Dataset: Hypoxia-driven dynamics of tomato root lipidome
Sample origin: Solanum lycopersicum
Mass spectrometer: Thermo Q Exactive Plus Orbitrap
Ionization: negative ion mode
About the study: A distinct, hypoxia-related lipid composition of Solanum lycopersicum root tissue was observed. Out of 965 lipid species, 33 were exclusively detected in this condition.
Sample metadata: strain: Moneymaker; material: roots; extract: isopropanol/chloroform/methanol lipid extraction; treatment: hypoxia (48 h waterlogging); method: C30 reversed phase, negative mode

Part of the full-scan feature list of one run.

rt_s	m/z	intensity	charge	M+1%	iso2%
404	260.8990	1.6e5	-	-	-
404	274.8959	9.4e4	-	-	-
404	280.8983	8.8e4	-	-	-
404	657.1575	7.2e4	-	-	-
404	144.9161	6.6e4	-	-	-
404	489.7879	5.6e4	-	-	-
404	132.9791	5.5e4	-	-	-
406	256.9062	2.3e5	-	-	-
406	158.9676	2.0e5	-	-	-
406	112.9801	1.7e5	-	-	-
406	158.9083	1.6e5	1	13	-
406	471.3116	8.6e4	-	-	-
406	410.8427	5.6e4	-	-	-
407	485.3484	2.2e5	1	25	-
407	198.8637	1.3e5	-	-	-
407	331.8287	5.9e4	-	-	-
407	103.9298	5.4e4	-	-	-
409	255.2329	4.1e5	1	17	-
409	342.8549	3.8e5	-	-	-
409	514.1330	3.3e5	1	41	-
409	301.2385	2.6e5	1	25	-
409	201.8584	2.6e5	-	-	-
409	353.1638	1.9e5	1	22	-
409	248.9603	1.9e5	-	-	-
409	610.3905	1.8e5	1	37	-
409	371.1532	1.5e5	-	-	-
409	398.1614	1.5e5	-	-	-
409	383.2592	1.5e5	1	32	-
409	115.9154	1.4e5	-	-	-
409	176.9123	1.3e5	-	-	-
409	643.1786	9.3e4	-	-	-
409	294.9503	7.5e4	-	-	-
409	390.1272	6.9e4	-	-	-
409	858.5494	6.2e4	-	-	-
409	525.0041	5.7e4	-	-	-
409	512.1386	5.4e4	-	-	-
409	334.8235	5.2e4	-	-	-
409	198.9411	5.1e4	-	-	-
409	553.0908	5.0e4	-	-	-
411	158.9107	1.8e5	-	-	-
